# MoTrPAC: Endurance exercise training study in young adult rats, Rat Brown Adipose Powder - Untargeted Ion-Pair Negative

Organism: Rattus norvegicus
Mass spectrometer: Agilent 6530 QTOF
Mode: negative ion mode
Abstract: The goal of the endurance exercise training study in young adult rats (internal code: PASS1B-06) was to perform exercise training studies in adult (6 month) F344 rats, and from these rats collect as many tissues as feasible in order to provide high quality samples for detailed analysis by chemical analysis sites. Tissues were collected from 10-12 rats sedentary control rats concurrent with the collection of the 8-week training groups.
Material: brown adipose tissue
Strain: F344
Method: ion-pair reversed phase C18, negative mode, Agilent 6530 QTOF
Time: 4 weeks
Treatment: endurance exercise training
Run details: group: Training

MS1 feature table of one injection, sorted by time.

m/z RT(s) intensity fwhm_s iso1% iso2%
362.292 12 2.9e3 7 - -
638.962 12 2.6e3 6 - -
368.922 17 2.7e3 10 - -
612.909 17 2.3e3 15 - -
562.986 18 2.5e3 25 - -
103.042 18 2.2e3 10 - -
119.036 19 3.7e3 8 - -
155.072 19 2.1e3 6 - -
550.894 24 2.5e3 10 - -
492.944 29 3.0e3 10 - -
552.886 32 3.7e3 24 - -
368.920 32 3.1e3 31 - -
658.936 34 2.5e3 22 - -
562.980 34 2.4e3 16 - -
358.961 35 2.3e3 24 - -
370.918 39 2.8e3 14 - -
492.951 40 3.3e3 24 - -
545.003 42 2.3e3 15 - -
634.920 45 2.2e3 9 - -
558.959 48 3.4e3 27 - -
368.919 48 3.3e3 13 - -
716.917 48 2.3e3 11 - -
612.903 48 2.2e3 34 - -
656.948 50 2.3e3 14 - -
562.976 51 2.8e3 11 - -
622.971 51 2.7e3 25 - -
554.880 52 2.3e3 7 - -
158.939 56 3.7e3 8 - -
536.917 56 2.7e3 10 - -
552.891 56 2.7e3 5 - -
370.916 57 2.3e3 11 - -
610.905 58 2.4e3 16 - -
446.903 58 2.2e3 38 - -
602.971 61 8.8e3 11 - -
669.001 61 8.2e3 5 - -
127.001 61 7.9e3 3 - -
520.969 61 5.2e3 14 - -
684.976 62 7.9e3 13 - -
1120.947 62 3.7e3 5 - -
766.981 63 7.8e3 9 - -
809.014 63 5.2e3 7 - -
609.010 63 3.7e3 5 - -
838.967 64 9.6e3 5 - -
920.971 64 9.4e3 4 - -
756.961 64 8.6e3 5 - -
742.986 64 7.2e3 4 - -
1018.955 64 7.0e3 6 - -
668.005 64 7.0e3 9 - -
464.023 64 6.9e3 5 - -
494.971 64 6.0e3 5 - -
660.980 64 5.7e3 5 - -
922.969 64 5.3e3 4 - -
758.961 64 4.3e3 8 - -
1004.976 64 4.1e3 6 - -
938.944 64 3.8e3 5 - -
659.984 64 3.4e3 4 - -
856.939 64 3.3e3 12 - -
676.952 64 3.2e3 10 - -
936.949 65 5.7e3 5 - -
479.998 65 5.1e3 5 - -
674.956 65 5.1e3 6 - -
1182.957 65 5.0e3 5 - -
227.108 65 4.8e3 5 - -
143.026 65 4.5e3 8 - -
299.013 65 4.2e3 4 - -
354.953 65 3.6e3 6 - -
1118.936 65 3.4e3 7 - -
772.936 65 3.4e3 8 - -
586.999 65 3.3e3 6 - -
947.045 65 3.2e3 5 - -
976.479 65 2.8e3 5 - -
984.472 65 2.6e3 5 - -
1144.962 65 2.6e3 6 - -
1090.931 66 9.0e3 7 - -
1172.874 66 8.7e3 5 - -
730.898 66 8.6e3 6 - -
826.881 66 8.5e3 4 - -
1073.956 66 8.4e3 6 - -
1171.930 66 8.4e3 8 - -
1163.953 66 7.2e3 6 94 56
1032.959 66 6.7e3 6 73 -
1130.940 66 6.4e3 8 70 -
1089.933 66 6.4e3 6 - -
1048.939 66 6.2e3 8 100 -
1008.864 66 6.2e3 4 - -
1158.904 66 5.4e3 4 - -
1196.965 66 5.4e3 8 - -
254.975 66 5.1e3 5 - -
1082.454 66 4.8e3 6 194 -
716.926 66 4.7e3 10 - -
1007.932 66 4.6e3 4 - -
828.878 66 4.4e3 4 - -
1164.457 66 4.3e3 6 158 -
783.037 66 4.0e3 5 - -
1172.445 66 3.9e3 6 - -
1090.444 66 3.6e3 4 - -
992.459 66 3.3e3 5 - -
505.072 66 3.0e3 4 - -
934.978 66 2.7e3 4 - -
1074.948 67 9.7e3 5 - -
